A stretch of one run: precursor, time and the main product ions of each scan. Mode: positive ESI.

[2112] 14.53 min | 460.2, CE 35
(297.7,100) (324.8,83)
(279.7,52) (441.7,35)
(288.8,35) (280.3,22)
(442.5,22) (397.8,12)
(276.7,11) (271.1,11)
(345.0,11) (276.0,9)
(361.2,9) (246.1,8)
(176.9,6) (163.1,5)
(179.1,5) (306.9,5)

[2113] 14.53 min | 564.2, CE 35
(360.0,100) (343.0,14)
(254.9,11) (397.3,11)
(546.9,10) (449.1,10)
(310.3,9) (222.0,8)
(357.2,6) (446.9,6)
(390.3,6) (313.0,6)
(431.1,5) (382.8,4)
(159.1,3) (414.2,3)
(400.7,3) (332.2,3)

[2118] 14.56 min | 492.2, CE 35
(149.9,100)

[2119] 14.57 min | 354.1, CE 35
(151.0,100) (149.9,86)
(132.9,15) (133.9,11)
(252.5,8) (253.2,3)
(267.0,3)

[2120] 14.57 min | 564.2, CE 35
(360.0,100) (465.9,19)
(541.1,15) (484.3,14)
(415.3,14) (545.1,13)
(518.9,13) (401.3,12)
(446.8,11) (347.3,8)
(546.1,8) (432.4,8)
(505.6,7) (361.1,7)
(413.4,7) (308.0,6)
(179.9,5) (487.2,5)

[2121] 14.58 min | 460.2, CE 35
(297.9,100) (280.1,64)
(324.9,57) (362.0,23)
(443.0,20) (289.0,18)
(367.9,15) (424.0,12)
(245.2,12) (279.4,11)
(442.0,10) (165.8,9)
(415.2,8) (246.0,8)
(385.7,7) (314.2,6)
(397.9,5) (144.9,5)

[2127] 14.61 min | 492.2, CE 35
(149.9,100)

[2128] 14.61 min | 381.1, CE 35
(251.0,100) (200.9,71)
(218.9,66) (252.0,29)
(233.2,18) (363.1,11)
(210.0,9) (362.2,7)
(234.0,5) (243.0,5)
(290.9,4) (320.1,4)
(319.2,4) (265.1,3)
(162.2,3) (335.4,3)
(337.2,3) (293.2,3)

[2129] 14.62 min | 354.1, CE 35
(149.9,100) (150.9,94)
(132.9,13) (133.9,11)
(252.7,10) (337.1,5)
(263.0,4) (273.8,4)
(104.0,3)

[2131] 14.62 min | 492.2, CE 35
(149.9,100) (151.0,48)
(447.2,3) (484.4,3)
(474.1,2) (475.3,2)

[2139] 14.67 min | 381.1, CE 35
(251.1,100) (219.0,57)
(201.0,47) (252.0,18)
(234.1,15) (233.0,14)
(363.2,10) (319.2,9)
(215.9,8) (209.9,7)
(335.3,6) (291.0,6)
(254.1,6) (261.0,4)
(345.2,4) (362.4,4)
(317.2,4) (216.9,3)

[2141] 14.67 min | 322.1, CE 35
(117.9,100) (277.9,13)
(304.2,2)

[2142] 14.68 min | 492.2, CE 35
(149.9,100) (151.0,59)
(394.9,4) (330.8,4)
(457.4,2)

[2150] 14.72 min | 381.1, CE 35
(251.0,100) (219.0,50)
(200.9,36) (252.0,17)
(233.1,13) (362.4,9)
(234.0,8) (254.0,5)
(290.9,5) (318.9,4)
(363.3,3) (260.9,3)
(217.0,2) (210.0,2)
(243.0,2) (216.0,2)

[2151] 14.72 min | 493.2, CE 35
(150.0,100) (150.9,47)
(330.8,6) (475.3,5)
(239.0,5) (395.0,4)
(372.2,4) (312.8,3)
(447.2,3) (343.9,3)
(346.3,2)

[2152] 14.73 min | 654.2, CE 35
(324.9,100) (491.9,41)
(342.7,26) (289.1,12)
(312.0,10) (288.4,7)
(270.9,7) (486.7,5)
(306.8,5) (635.9,4)
(469.5,4) (525.2,3)
(253.0,2) (258.9,2)
(474.2,2)

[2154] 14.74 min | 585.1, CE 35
(381.1,100) (423.1,63)
(567.0,59) (493.0,54)
(405.1,29) (523.2,23)
(332.8,20) (303.0,17)
(362.7,15) (455.1,12)
(504.9,12) (241.0,9)
(320.7,8) (447.3,8)
(261.0,7) (344.9,7)
(456.2,6) (549.1,6)

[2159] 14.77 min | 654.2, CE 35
(324.9,100) (491.9,53)
(342.8,22) (289.0,20)
(312.1,19) (270.9,12)
(288.3,8) (474.0,6)
(258.5,6) (341.9,4)
(241.1,3) (306.9,3)
(276.3,3) (449.9,2)

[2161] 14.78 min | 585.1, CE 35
(381.0,100) (423.0,55)
(567.0,44) (405.0,42)
(493.1,36) (523.1,26)
(455.0,20) (302.9,19)
(456.1,17) (505.1,13)
(321.1,10) (343.0,9)
(300.8,9) (363.0,9)
(504.5,8) (564.8,8)
(332.9,7) (237.0,5)

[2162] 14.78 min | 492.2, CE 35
(151.9,100) (150.0,42)
(151.0,25) (345.0,4)
(377.0,3) (360.2,3)
(302.2,2) (449.1,2)
(343.6,2)

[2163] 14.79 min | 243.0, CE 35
(197.1,100) (196.0,29)
(224.0,25) (225.0,24)
(129.1,19) (83.9,18)
(145.0,13) (128.1,12)
(198.1,9) (165.1,8)
(169.0,8) (144.1,7)
(84.9,7) (214.3,6)
(215.2,5) (206.2,5)
(183.0,4) (207.1,4)

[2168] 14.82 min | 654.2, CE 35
(325.0,100) (491.9,49)
(288.7,25) (342.8,24)
(324.4,15) (271.0,9)
(312.2,8) (341.8,7)
(486.9,6) (306.8,6)
(276.7,6) (486.2,4)
(474.0,4) (258.7,4)
(253.0,4) (351.7,4)
(636.1,4) (438.2,3)

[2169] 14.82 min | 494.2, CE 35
(151.9,100) (149.9,73)
(150.9,24) (395.9,7)
(476.2,7) (404.5,5)
(449.5,4) (323.1,3)
(377.1,3) (332.2,2)
(315.8,2) (378.1,2)
(331.1,2) (359.8,2)

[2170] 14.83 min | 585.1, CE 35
(381.2,100) (423.0,72)
(493.1,59) (567.2,58)
(523.2,34) (405.1,25)
(455.1,19) (320.8,17)
(303.0,14) (332.9,13)
(299.2,10) (465.1,9)
(549.0,8) (525.0,8)
(566.5,7) (522.5,7)
(582.4,7) (260.8,6)

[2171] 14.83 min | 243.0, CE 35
(197.1,100) (196.2,28)
(225.1,22) (224.1,22)
(128.9,21) (128.0,20)
(84.0,17) (145.1,16)
(198.1,14) (201.9,13)
(214.8,7) (144.1,7)
(84.9,6) (181.0,5)
(169.1,4) (172.1,3)
(211.8,3) (129.7,3)

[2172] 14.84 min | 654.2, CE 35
(325.1,100) (326.0,85)
(493.1,45) (492.2,31)
(343.4,24) (289.0,22)
(313.1,20) (289.9,9)
(271.8,9) (312.1,8)
(241.1,8) (470.1,8)
(520.9,7) (481.3,7)
(604.3,7) (463.3,6)
(505.5,5) (636.5,5)

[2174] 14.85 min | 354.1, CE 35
(150.0,100) (132.9,14)
(335.9,3) (264.3,3)
(313.1,2)

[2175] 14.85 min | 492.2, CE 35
(151.9,100) (149.9,46)
(151.1,23) (476.2,4)
(396.1,4) (373.7,2)
(347.1,2) (390.8,2)

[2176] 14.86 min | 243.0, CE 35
(197.0,100) (225.0,40)
(196.0,39) (224.0,36)
(83.9,22) (129.1,18)
(128.0,16) (84.8,15)
(198.1,13) (145.1,10)
(202.0,10) (214.2,9)
(169.2,9) (199.1,8)
(131.9,7) (214.9,7)
(144.2,7) (165.0,6)

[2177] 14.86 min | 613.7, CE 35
(484.2,100) (355.1,77)
(464.2,28) (595.3,23)
(271.1,14) (356.1,13)
(479.0,12) (409.1,12)
(433.1,7) (596.3,6)
(494.8,6) (268.9,6)
(335.1,6) (514.9,5)
(538.2,4) (485.1,4)
(306.5,4) (366.2,4)

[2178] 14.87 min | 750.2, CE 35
(559.2,100) (718.3,66)
(600.7,60) (731.2,55)
(534.9,53) (652.2,52)
(633.1,44) (616.0,33)
(490.2,25) (423.4,17)
(557.7,13) (732.4,13)

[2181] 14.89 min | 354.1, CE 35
(149.9,100) (132.9,15)
(336.2,4) (273.1,3)
(264.0,3) (313.6,3)
(308.3,2)

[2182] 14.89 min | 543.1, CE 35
(381.1,100) (363.1,35)
(408.9,9)

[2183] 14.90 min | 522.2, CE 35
(504.2,100) (324.8,88)
(342.7,76) (359.4,60)
(421.2,39) (415.6,36)
(251.0,36) (245.1,33)
(477.1,30) (504.9,27)
(254.0,27) (485.6,23)
(246.1,23) (432.2,20)
(318.2,19) (246.7,18)
(330.1,17) (363.5,16)

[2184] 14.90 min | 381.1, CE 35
(253.1,100) (364.1,54)
(235.0,36) (220.0,35)
(201.9,25) (219.1,20)
(200.9,19) (307.1,15)
(252.2,13) (218.1,12)
(216.1,11) (262.0,7)
(258.8,7) (308.4,7)
(322.1,7) (251.0,6)
(340.9,6) (236.0,6)

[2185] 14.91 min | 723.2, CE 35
(519.4,100) (379.3,96)
(597.1,87) (560.4,85)
(625.2,67) (572.4,53)
(704.7,51) (465.9,49)
(400.4,48) (548.8,35)
(722.8,21) (321.1,20)

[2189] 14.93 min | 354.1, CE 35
(150.0,100) (133.0,11)
(273.1,8) (336.1,6)
(313.0,5) (294.0,4)
(264.1,4) (263.0,4)
(308.1,4) (318.1,3)
(335.4,2)

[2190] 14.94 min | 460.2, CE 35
(280.0,100) (298.0,57)
(324.8,44) (288.9,22)
(442.2,14) (162.8,14)
(297.4,11) (185.3,11)
(258.6,10) (441.1,9)
(425.4,9) (145.0,8)
(443.3,8) (416.3,8)
(325.7,7) (362.0,7)
(343.1,7) (415.4,6)

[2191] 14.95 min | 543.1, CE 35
(381.1,100) (363.0,28)
(409.0,7)

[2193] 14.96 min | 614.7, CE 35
(443.2,100) (411.1,29)
(551.1,22) (534.8,18)
(355.9,15) (485.2,13)
(423.2,13) (484.3,13)
(435.0,12) (555.5,12)
(392.1,9) (305.4,8)
(428.4,7) (420.8,7)
(480.9,7) (486.2,7)
(272.0,6) (553.3,6)

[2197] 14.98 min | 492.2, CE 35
(149.9,100)

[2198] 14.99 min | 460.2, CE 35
(280.0,100) (297.8,79)
(324.9,51) (442.1,24)
(152.0,15) (145.0,14)
(345.2,13) (306.9,12)
(371.3,12) (133.2,10)
(288.9,10) (443.2,9)
(362.2,9) (163.0,8)
(285.9,8) (272.3,8)
(361.3,8) (416.3,7)

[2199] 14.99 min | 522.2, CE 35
(162.8,100) (342.7,82)
(324.9,69) (505.0,51)
(342.0,41) (370.9,30)
(388.7,24) (213.1,22)
(313.2,22) (433.9,20)
(487.0,18) (339.0,18)
(388.1,15) (298.4,13)
(361.2,13) (376.1,11)
(450.0,10) (428.9,8)

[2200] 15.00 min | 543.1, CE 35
(381.1,100) (363.0,28)
(409.0,4)

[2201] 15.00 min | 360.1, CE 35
(325.9,100) (343.1,89)
(344.0,65) (271.0,36)
(324.7,18) (269.1,17)
(289.9,15) (315.0,14)
(308.0,13) (147.0,13)
(332.9,13) (127.0,12)
(212.0,10) (128.1,10)
(213.9,8) (345.4,6)
(227.0,6) (180.0,5)

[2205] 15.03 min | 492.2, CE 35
(149.9,100)

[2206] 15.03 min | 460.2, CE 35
(297.7,100) (324.9,78)
(442.3,49) (279.8,46)
(288.7,40) (144.8,35)
(258.8,22) (443.1,21)
(416.4,17) (198.3,15)
(415.0,14) (298.3,11)
(343.0,11) (311.1,10)
(162.9,10) (429.8,9)
(310.3,9) (309.4,9)

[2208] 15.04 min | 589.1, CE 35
(427.0,100) (409.0,60)
(396.9,29) (366.9,28)
(307.0,20) (276.9,17)
(391.0,16) (336.9,10)
(319.0,6) (571.1,6)
(570.3,3) (303.1,3)
(545.0,3) (544.4,3)
(372.9,3) (499.0,2)

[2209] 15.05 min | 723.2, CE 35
(218.8,100) (625.1,96)
(656.2,94) (713.8,75)
(530.5,71) (507.6,46)

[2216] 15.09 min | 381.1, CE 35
(362.9,100) (251.1,82)
(201.0,61) (218.9,40)
(336.9,20) (252.1,15)
(275.0,13) (318.9,11)
(233.1,10) (345.1,9)
(234.1,7) (148.1,6)
(335.0,5) (290.8,3)
(361.2,3) (243.1,2)
(264.1,2) (202.0,2)

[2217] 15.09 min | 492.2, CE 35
(149.9,100) (296.4,7)
(474.9,4) (401.2,4)
(474.1,2)

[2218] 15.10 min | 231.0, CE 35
(185.0,100) (213.1,77)
(142.9,47) (186.8,35)
(212.2,27) (159.0,25)
(182.8,24) (200.9,18)
(184.0,17) (203.2,16)
(202.1,16) (112.0,14)
(115.8,13) (85.8,13)
(198.8,11) (125.0,11)
(141.0,10) (168.0,10)

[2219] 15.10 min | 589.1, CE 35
(427.0,100) (409.0,58)
(366.9,25) (396.9,23)
(306.9,22) (276.9,13)
(390.9,12) (336.8,10)
(571.0,7) (318.9,4)
(570.2,2) (425.2,2)

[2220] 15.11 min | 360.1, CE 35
(342.9,100) (325.3,89)
(344.0,83) (326.0,82)
(290.0,30) (271.0,28)
(133.0,14) (299.2,11)
(199.0,9) (128.1,9)
(297.1,9) (317.2,9)
(322.0,8) (270.4,8)
(315.2,8) (164.1,7)
(289.2,7) (276.9,7)

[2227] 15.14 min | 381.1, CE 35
(362.9,100) (200.9,52)
(251.0,37) (218.9,35)
(344.9,25) (319.1,15)
(337.0,14) (274.9,11)
(234.2,8) (277.0,7)
(252.1,6) (350.2,6)
(301.0,5) (321.0,4)
(282.9,4) (212.8,3)
(235.1,3) (334.8,3)

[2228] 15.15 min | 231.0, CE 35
(213.0,100) (185.0,95)
(143.0,62) (200.4,43)
(84.0,29) (144.1,28)
(188.2,25) (168.1,23)
(168.9,21) (69.9,21)
(202.2,18) (194.2,14)
(97.9,13) (201.2,13)
(127.1,12) (186.8,12)
(158.8,11) (145.1,10)

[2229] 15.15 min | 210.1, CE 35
(192.8,100) (174.9,6)

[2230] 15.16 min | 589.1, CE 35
(427.0,100) (409.0,64)
(307.0,27) (396.9,27)
(366.9,25) (276.9,17)
(391.0,12) (336.8,11)
(570.8,8) (319.0,6)
(544.0,3) (545.1,2)

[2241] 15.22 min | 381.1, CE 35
(363.0,100) (200.9,49)
(251.0,43) (218.9,38)
(336.9,21) (252.1,15)
(275.0,15) (362.4,12)
(291.1,9) (345.0,8)
(277.0,6) (178.9,5)
(318.9,4) (261.1,4)
(234.0,4) (235.0,4)
(361.1,4) (233.1,3)

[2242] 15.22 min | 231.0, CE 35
(213.1,100) (201.2,97)
(212.3,78) (185.1,76)
(168.9,63) (142.4,38)
(171.1,34) (143.0,31)
(189.1,28) (110.4,26)
(182.2,25) (101.7,21)
(190.0,21) (202.9,21)
(159.0,20) (194.8,19)
(85.9,18) (214.1,16)

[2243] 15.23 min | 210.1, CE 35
(192.8,100) (174.9,6)

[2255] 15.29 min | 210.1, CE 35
(192.8,100) (174.9,6)

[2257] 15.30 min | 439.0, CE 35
(420.9,100) (395.0,10)
(403.0,10) (332.9,8)
(376.9,5) (305.0,4)
(394.2,3)

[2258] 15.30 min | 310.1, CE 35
(117.9,100) (180.9,27)
(292.1,17) (163.8,6)
(180.0,4) (179.1,4)
(105.9,4) (213.7,4)
(235.0,3) (291.0,2)
(162.0,2)

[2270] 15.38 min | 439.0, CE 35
(420.9,100) (394.0,19)
(395.1,10) (403.0,9)
(333.0,8) (377.0,5)
(305.0,3)

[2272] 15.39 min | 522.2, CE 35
(325.0,100) (424.1,57)
(342.5,49) (504.4,37)
(486.8,22) (162.9,17)
(358.4,8) (485.9,8)
(406.0,8) (505.2,7)
(288.8,6) (429.4,5)
(240.7,5) (417.5,5)
(450.3,5) (178.7,5)
(375.4,4) (246.3,4)

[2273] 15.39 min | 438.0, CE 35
(394.0,100) (419.0,4)
(419.9,4)

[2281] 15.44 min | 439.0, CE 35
(420.9,100) (394.0,19)
(403.0,10) (395.0,9)
(333.0,8) (376.9,4)
(304.9,3) (315.0,2)

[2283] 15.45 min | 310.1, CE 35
(118.0,100) (181.0,17)
(292.2,6) (163.9,6)
(214.0,5) (180.3,5)
(291.3,3) (235.1,3)
(179.0,2) (105.8,2)
(213.1,2)

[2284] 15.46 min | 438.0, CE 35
(393.9,100) (420.0,5)
(419.0,3)

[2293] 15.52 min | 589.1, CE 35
(427.1,100) (409.0,66)
(397.0,29) (367.0,28)
(306.9,23) (391.0,14)
(277.0,12) (336.9,8)
(571.0,8) (319.0,6)
(545.1,4) (373.1,4)
(425.9,2)

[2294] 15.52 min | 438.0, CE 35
(393.9,100) (420.0,4)
(419.0,3)

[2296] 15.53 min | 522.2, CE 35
(324.8,100) (504.5,73)
(424.0,32) (486.1,27)
(343.1,25) (411.5,16)
(342.4,14) (360.4,12)
(486.9,9) (288.8,8)
(306.1,8) (297.4,6)
(162.0,6) (222.9,5)
(181.1,5) (259.1,5)
(356.3,5) (318.9,4)

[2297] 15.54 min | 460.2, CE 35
(324.8,100) (297.9,86)
(280.1,61) (442.3,59)
(323.7,50) (162.7,30)
(342.7,28) (433.6,26)
(306.7,25) (288.8,25)
(388.2,24) (398.2,24)
(258.4,22) (416.4,21)
(270.9,17) (418.9,17)
(309.4,14) (385.2,12)

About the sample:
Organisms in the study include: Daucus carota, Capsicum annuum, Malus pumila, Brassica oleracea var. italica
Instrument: LTQ-FT (Thermo Fisher Scientific)
Sample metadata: tissue: root; isolate: KDRI2022_SE62_KP004; organism: Daucus carota
Dataset: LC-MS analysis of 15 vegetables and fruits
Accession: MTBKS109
